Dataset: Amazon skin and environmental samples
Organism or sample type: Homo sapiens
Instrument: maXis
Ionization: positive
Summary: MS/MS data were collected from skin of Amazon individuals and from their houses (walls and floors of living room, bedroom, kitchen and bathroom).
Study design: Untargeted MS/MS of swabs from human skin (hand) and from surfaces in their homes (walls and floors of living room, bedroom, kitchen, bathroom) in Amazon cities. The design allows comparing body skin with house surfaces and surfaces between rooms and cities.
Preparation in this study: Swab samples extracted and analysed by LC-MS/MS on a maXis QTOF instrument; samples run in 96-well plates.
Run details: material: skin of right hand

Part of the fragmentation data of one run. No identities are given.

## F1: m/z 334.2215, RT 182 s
75.0408[68]
76.0412[81]
81.0713[67]
89.0562[59]
109.1030[73]
114.0497[54]
121.1014[60]
125.0947[79]
133.0945[69]
135.1182[100]
138.0924[56]
157.1180[56]
163.1506[57]
165.0939[61]
166.0839[67]
167.1206[57]
168.1039[66]
188.0246[59]
203.0478[86]
203.1441[58]
205.1638[53]
215.1699[60]
216.1245[53]
223.1734[70]
224.1712[54]
231.0395[61]
232.1529[69]
252.2009[62]
269.1128[56]
272.3053[80]
280.1831[62]
281.1991[56]
298.2035[55]
299.2105[52]
315.1745[57]
324.0963[66]

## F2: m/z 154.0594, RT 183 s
93.0301[6]
93.0684[6]
95.0873[8]
97.0632[7]
101.0241[9]
107.0459[6]
109.1048[9]
115.9984[8]
119.0827[7]
121.0260[14]
122.0273[5]
124.0362[10]
127.0369[30]
128.0357[7]
136.0789[5]
137.0603[14]
141.0152[9]
141.0558[10]
151.0337[8]
151.9921[8]
152.0656[8]
154.0615[100]

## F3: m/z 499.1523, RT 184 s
95.0640[4]
169.0470[13]
170.0502[5]
180.1220[4]
220.0670[34]
238.0785[36]
239.0838[5]
247.0895[5]
265.1453[4]
305.0994[5]
307.1101[100]
308.1149[18]
376.7069[4]
497.2812[4]

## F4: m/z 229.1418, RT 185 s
89.0619[7]
93.9914[4]
95.0467[6]
97.0692[8]
124.0851[6]
125.0992[7]
133.0648[11]
134.1011[9]
141.9576[8]
143.9925[8]
146.0394[11]
153.0086[7]
157.0533[8]
158.9601[4]
167.0437[9]
169.0591[8]
169.1214[14]
170.0557[7]
170.0946[5]
170.1231[9]
173.1156[11]
175.1198[10]
187.0093[9]
189.1304[2]
191.1481[6]
193.1239[9]
194.0506[8]
197.0419[9]
210.1199[6]
210.1510[8]
211.1327[5]
211.1644[5]
213.1132[10]
215.0534[6]
229.1411[100]

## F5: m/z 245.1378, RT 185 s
101.0621[37]
121.1068[60]
125.0976[56]
142.9827[39]
143.9805[41]
151.0745[60]
163.1456[49]
171.1053[36]
172.0929[89]
175.1093[40]
176.1263[56]
177.0456[36]
184.1035[45]
185.1111[39]
186.0400[39]
187.0854[59]
187.1371[50]
188.0738[100]
189.1086[67]
189.1304[59]
192.0452[55]
192.1444[50]
201.0754[44]
202.1029[45]
203.0338[44]
205.0102[58]
207.1135[38]
209.1177[73]
211.1371[69]
217.0727[50]
221.1514[69]
226.1044[46]
227.0530[42]
227.1699[55]
228.1604[53]
229.2090[59]

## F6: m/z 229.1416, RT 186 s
82.0733[4]
93.0695[8]
95.0428[7]
97.0614[4]
99.0418[6]
109.1025[8]
116.0028[10]
116.0714[9]
123.0773[5]
124.0784[7]
128.1168[7]
143.1040[10]
145.9505[4]
151.1160[6]
153.0921[12]
163.9363[6]
165.0991[10]
167.0771[9]
169.0203[8]
169.0797[8]
173.1208[9]
176.1104[8]
188.9692[7]
189.1250[11]
192.0645[8]
192.1058[8]
192.1527[11]
194.0617[11]
195.1072[7]
197.0475[7]
199.0031[9]
210.1459[5]
215.0126[7]
229.1394[100]

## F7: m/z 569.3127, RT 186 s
117.0716[2]
131.0857[3]
134.0896[2]
157.0807[2]
168.0756[2]
195.0628[2]
206.1019[2]
214.1680[2]
215.1467[2]
227.1309[2]
272.0858[2]
287.1271[2]
291.1940[2]
299.1935[3]
305.1722[2]
313.1702[2]
324.1794[2]
331.0482[2]
332.1378[2]
333.6940[2]
337.1895[2]
341.1548[2]
349.2328[3]
350.2057[2]
357.1349[2]
361.1209[2]
377.2129[3]
405.9105[3]
430.1504[2]
456.2899[2]
483.2398[2]
496.5151[4]
505.9421[2]
533.8083[2]
542.5667[3]
569.3131[100]

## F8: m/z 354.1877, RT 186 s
86.0982[18]
93.0493[21]
97.0672[20]
121.0368[22]
130.1637[19]
131.0355[18]
133.0671[15]
159.0629[15]
162.0657[18]
193.0505[23]
193.0825[18]
221.0795[29]
223.0565[18]
227.0530[18]
228.1328[18]
232.0834[22]
242.0681[18]
248.0528[14]
256.1090[20]
262.1886[23]
278.1399[18]
292.1888[17]
295.1119[18]
305.1966[23]
306.2220[20]
310.1203[19]
312.1789[15]
313.0365[16]
317.1655[24]
335.1534[31]
336.1597[18]
336.1814[32]
343.2032[20]
352.1778[23]
352.2300[15]
354.1833[100]

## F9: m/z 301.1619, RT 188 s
111.0045[26]
111.0506[17]
120.0894[22]
121.0258[18]
132.0256[17]
143.1081[28]
153.0479[18]
155.1060[23]
175.1119[22]
181.1026[22]
188.0874[26]
192.0920[20]
195.1016[17]
197.1145[21]
201.0951[20]
206.0904[19]
209.0492[17]
211.9943[23]
219.1337[18]
221.0686[16]
224.1088[20]
225.0145[17]
241.1510[19]
242.1546[20]
256.1810[16]
258.0969[25]
262.1498[18]
265.1131[26]
265.1696[17]
278.1929[19]
279.6904[19]
283.1868[17]
284.1534[20]
284.2003[24]
299.2347[20]
301.1620[100]

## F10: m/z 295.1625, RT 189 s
82.0250[25]
95.0486[27]
97.0613[25]
114.0921[31]
115.0433[36]
121.0498[27]
121.1002[26]
133.0922[27]
136.0720[23]
139.0472[61]
141.0872[25]
143.0841[32]
149.0190[33]
149.0749[26]
152.0264[28]
155.1010[25]
168.0626[28]
173.1181[28]
186.0941[28]
186.1483[39]
193.1597[31]
211.1391[31]
215.1845[25]
217.0872[25]
255.0207[33]
255.1382[24]
259.1647[28]
261.1248[27]
261.1657[28]
262.1176[26]
272.0462[24]
276.1572[28]
277.1923[30]
278.1856[25]
293.2056[24]
295.1587[100]

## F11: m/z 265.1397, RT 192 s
77.0606[22]
85.1049[33]
98.1120[39]
101.0581[19]
121.0418[22]
125.0969[21]
131.0702[27]
135.1067[20]
149.0968[27]
167.1413[25]
172.1125[18]
176.0866[17]
179.0032[26]
185.0379[36]
189.1293[28]
200.0505[18]
205.0870[20]
207.0962[22]
207.1368[17]
209.1182[20]
215.0912[18]
219.0955[25]
221.0582[20]
223.0179[32]
225.0860[17]
227.0679[22]
228.1388[24]
231.1363[24]
247.0142[21]
247.0923[19]
247.1680[28]
249.1122[23]
249.1544[28]
249.1937[19]
261.9953[28]
265.1427[100]

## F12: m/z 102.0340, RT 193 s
79.0197[100]
88.0270[68]
89.0900[55]
95.0370[38]
97.0280[50]

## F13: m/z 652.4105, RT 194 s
79.0559[17]
89.0594[28]
123.0817[17]
127.0771[18]
133.0845[36]
133.1038[26]
139.0736[17]
147.0815[17]
147.1153[24]
149.1017[19]
153.0824[17]
157.1014[17]
161.0952[17]
171.1177[21]
181.0893[17]
181.1214[25]
195.1322[18]
209.1441[17]
237.1443[28]
245.1508[24]
247.1362[23]
275.1770[24]
290.9328[18]
321.1915[22]
365.8968[17]
381.2509[17]
421.2574[17]
431.2437[20]
483.5020[19]
494.2981[18]
513.0502[17]
534.6124[24]
552.0453[18]
586.7626[21]
608.5846[17]
652.4036[100]

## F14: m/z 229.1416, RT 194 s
107.0522[20]
109.1149[24]
111.0820[29]
121.1003[29]
123.0817[32]
126.0996[29]
129.0953[50]
133.0992[12]
147.0719[24]
149.1308[21]
151.1454[25]
152.1113[34]
155.1036[26]
167.0745[24]
168.1400[29]
169.0797[44]
169.1192[35]
171.0631[37]
184.0792[34]
186.1539[31]
187.1262[38]
192.8505[16]
194.1198[27]
195.1683[32]
196.1360[25]
200.9936[15]
202.1142[16]
207.0934[29]
210.2006[24]
211.0698[23]
211.1355[54]
213.0725[32]
219.0573[17]
227.0650[29]
229.1438[100]

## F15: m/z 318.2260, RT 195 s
89.0646[89]
91.0542[28]
95.0874[38]
107.0666[33]
108.0894[37]
109.1017[37]
123.1148[34]
141.0518[44]
143.0754[55]
153.0539[41]
159.0854[33]
171.0397[33]
177.1118[82]
189.1605[26]
195.0988[29]
197.1564[34]
206.1675[36]
207.0706[61]
208.1792[51]
215.0592[32]
217.1606[27]
221.1425[39]
233.1507[37]
243.0806[40]
249.0714[36]
255.9106[28]
257.1748[28]
259.1745[28]
282.2063[100]
300.0125[34]
300.2180[85]
301.1016[31]
301.1672[48]
302.2307[37]
305.0437[32]
318.2281[34]

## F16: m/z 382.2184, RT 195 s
99.0556[27]
109.0630[25]
126.0996[30]
133.0867[29]
134.0896[27]
139.0543[29]
144.0616[29]
169.0435[24]
172.0474[34]
179.0458[28]
181.0492[23]
184.0630[29]
191.0876[23]
194.0340[27]
194.1143[24]
211.0958[29]
223.0637[43]
224.0658[31]
226.0894[37]
279.0392[24]
279.1753[29]
287.0698[28]
293.2024[28]
295.2075[30]
301.1120[38]
319.0909[29]
319.7305[24]
323.2202[24]
329.1526[25]
339.6509[29]
342.0881[32]
362.2362[27]
363.1963[25]
364.1609[30]
380.1992[37]
382.2204[100]

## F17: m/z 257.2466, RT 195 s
85.1012[20]
93.0704[17]
95.0854[22]
99.0793[16]
102.0920[22]
107.0851[17]
111.0757[19]
113.1343[20]
121.1046[17]
137.1292[20]
139.1105[17]
141.1084[21]
156.1054[16]
173.0782[26]
180.9796[17]
181.1213[17]
191.0353[20]
195.0849[26]
196.1275[16]
197.0781[18]
198.9665[18]
207.1048[16]
209.0376[18]
214.0806[21]
221.1177[28]
223.0623[24]
223.1366[24]
225.1427[18]
226.0803[18]
226.1042[18]
229.0855[22]
236.0434[23]
238.2222[18]
239.1415[40]
240.1509[20]
257.2448[100]

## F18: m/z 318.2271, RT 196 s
89.0619[39]
93.0704[35]
94.0742[38]
96.0884[39]
101.0621[45]
129.0681[39]
132.0553[38]
133.0808[40]
139.0379[35]
142.0499[45]
150.0401[41]
168.1013[42]
196.1081[38]
199.0591[38]
199.1432[46]
207.0619[37]
209.1212[38]
213.8916[43]
214.0835[52]
216.1333[40]
225.0383[59]
230.1700[43]
241.1749[52]
258.1448[38]
263.0970[49]
273.0900[36]
276.1143[63]
277.1758[41]
280.1892[48]
282.2079[83]
286.0768[47]
299.2105[40]
300.2202[100]
309.0533[37]
316.2121[37]
318.2259[73]

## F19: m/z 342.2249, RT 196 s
89.0604[100]
97.1005[31]
117.0694[35]
133.0831[38]
134.0918[33]
143.0944[42]
150.0572[33]
170.1127[38]
172.1230[42]
173.0987[35]
185.1163[42]
186.1165[32]
189.1139[38]
192.0947[36]
193.1432[30]
199.1292[35]
202.0943[34]
203.1328[38]
207.1449[38]
208.1074[38]
210.1054[37]
213.1276[30]
221.1306[38]
231.0799[36]
233.1445[47]
239.1169[30]
247.1736[40]
254.1516[30]
264.0653[37]
272.1708[40]
275.2000[31]
302.1062[37]
305.9575[45]
313.1841[40]
324.2118[55]
340.2021[32]

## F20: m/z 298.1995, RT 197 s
76.0378[93]
81.0731[29]
93.0704[29]
95.0867[43]
107.0886[68]
109.0650[36]
111.1197[36]
122.0999[52]
124.1271[37]
135.1182[29]
139.0730[30]
145.1014[43]
147.1170[42]
161.1327[32]
163.1481[50]
166.1326[59]
167.0667[29]
187.1443[87]
192.0864[29]
202.1056[35]
205.1554[91]
214.1097[31]
215.0679[35]
222.0658[29]
223.1709[39]
239.2371[71]
240.0585[32]
240.1591[81]
257.2491[98]
258.2445[42]
275.2606[32]
279.2051[29]
280.1894[100]
280.2392[32]
281.1873[66]
298.2013[73]

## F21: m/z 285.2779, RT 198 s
99.0437[21]
107.0892[25]
113.0468[29]
123.1147[22]
124.0806[21]
125.0916[28]
131.1021[25]
135.1205[22]
141.0966[21]
147.0839[24]
153.1315[25]
156.0682[22]
169.0822[23]
169.9623[36]
181.0896[22]
187.0663[21]
193.1183[21]
197.1032[25]
209.0423[24]
211.1325[36]
220.1295[21]
234.1564[25]
243.0309[24]
243.2355[21]
245.0343[22]
245.0680[21]
249.1184[22]
250.1221[22]
251.0740[25]
253.0783[22]
261.0364[24]
263.0776[21]
263.1550[25]
268.1646[25]
269.2205[21]
285.2789[100]

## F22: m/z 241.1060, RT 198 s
76.0413[48]
83.0868[40]
87.0453[33]
97.0281[28]
99.0437[27]
105.0724[36]
111.0820[47]
114.0540[25]
129.0592[36]
137.0967[26]
148.1225[28]
149.0944[31]
152.0462[51]
154.0637[47]
169.0813[39]
169.1056[26]
172.0996[31]
176.9398[30]
177.0880[37]
181.1214[32]
182.0591[39]
183.0664[28]
183.1525[28]
189.0922[27]
192.7760[27]
195.0378[28]
196.0497[34]
196.1054[35]
220.1592[29]
223.0967[37]
223.1282[32]
224.0553[30]
224.1416[37]
225.1547[29]
227.0530[52]
241.1051[100]

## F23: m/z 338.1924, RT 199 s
135.1183[22]
143.0826[22]
149.0264[25]
149.0531[21]
153.0554[20]
153.1316[24]
154.1000[19]
155.0962[21]
156.0832[26]
180.0928[36]
183.0611[21]
185.1138[23]
193.0825[29]
223.0654[27]
227.0616[25]
227.1369[34]
236.1443[27]
239.0832[20]
243.1457[25]
248.0904[21]
255.0558[24]
263.1590[22]
269.0836[21]
272.1185[23]
277.1461[21]
279.1621[23]
281.1653[23]
301.1396[23]
302.1686[20]
318.6969[24]
319.1793[25]
320.1636[24]
324.1753[23]
336.1762[19]
336.1904[27]
338.1920[100]

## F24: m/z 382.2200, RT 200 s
89.0608[17]
133.0889[7]
133.1657[6]
144.0736[5]
149.1381[5]
153.0505[6]
178.0072[5]
189.0457[7]
191.1344[5]
193.0862[6]
195.0975[9]
196.0804[6]
202.0912[5]
210.1142[8]
211.0908[8]
212.0957[6]
219.0279[5]
219.1191[6]
223.0922[5]
227.0722[6]
232.1292[6]
268.1160[6]
269.1685[6]
276.1574[6]
287.1574[6]
289.0674[8]
301.0982[5]
307.1906[7]
327.2394[10]
347.1198[6]
363.1374[6]
365.2068[5]
367.2316[14]
373.2121[12]
380.2078[10]
382.2191[100]

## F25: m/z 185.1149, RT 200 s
99.0616[16]
107.0872[13]
124.0341[17]
125.0014[12]
125.0948[9]
128.0943[5]
128.1123[6]
139.0075[16]
139.0731[6]
143.0018[14]
143.9949[12]
144.9914[12]
145.1039[34]
149.9720[14]
153.0480[11]
157.1392[13]
161.0675[14]
162.0606[19]
163.1150[73]
165.0532[16]
167.0702[12]
167.1054[25]
172.1022[11]
173.0424[16]
185.1142[100]

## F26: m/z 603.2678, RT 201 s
83.0505[16]
100.0733[11]
119.0893[17]
121.0674[14]
125.0592[18]
133.0717[11]
133.1031[18]
151.0768[13]
165.1093[13]
167.1067[21]
183.1111[16]
184.1116[11]
194.1206[16]
209.0466[36]
210.1459[12]
213.1330[11]
227.0599[65]
237.1658[11]
241.1435[12]
245.0686[13]
245.1561[14]
255.1352[12]
290.1808[11]
321.1738[13]
344.2647[12]
395.2272[12]
415.1642[100]
416.1658[13]
417.1649[15]
488.4677[11]
508.6646[13]
546.0035[13]
555.3574[13]
569.1412[13]
584.5639[14]
589.6701[11]

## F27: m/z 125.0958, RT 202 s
97.1005[51]
106.0057[29]
125.0944[100]

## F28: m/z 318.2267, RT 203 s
76.0397[37]
107.0810[34]
109.0630[35]
111.1198[31]
117.0716[34]
121.0981[31]
139.0754[32]
149.0604[32]
150.0670[36]
152.1516[31]
153.0898[32]
156.1055[40]
157.0583[31]
173.0764[41]
178.0655[35]
189.1647[32]
198.1178[34]
203.1244[39]
206.0876[42]
207.1761[61]
211.1355[42]
228.1237[42]
242.1826[32]
243.0548[32]
244.1605[36]
250.1362[31]
251.0583[39]
277.1362[31]
278.1366[36]
282.2103[100]
283.0820[36]
283.2117[62]
285.1228[49]
288.8511[41]
300.2112[77]
301.1534[38]

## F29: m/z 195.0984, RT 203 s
83.9279[45]
97.9939[42]
105.0703[43]
107.0851[35]
126.9583[46]
133.0786[38]
136.0651[21]
146.0874[45]
151.0427[39]
151.1111[43]
164.0331[32]
174.0455[38]
175.1593[14]
177.0945[39]
177.1488[30]
195.0981[100]

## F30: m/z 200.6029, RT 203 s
95.0137[69]
97.0633[70]
101.0601[84]
106.0630[81]
112.9906[97]
113.1005[85]
113.9627[51]
113.9882[84]
115.0029[46]
121.1003[58]
123.0817[82]
125.0947[66]
141.0967[76]
147.1153[55]
159.8260[49]
169.0927[70]
173.0476[74]
175.0707[81]
177.0774[85]
180.0928[100]
181.0546[68]
181.1241[58]
182.1262[74]
183.1498[53]
189.0894[65]
190.9805[62]
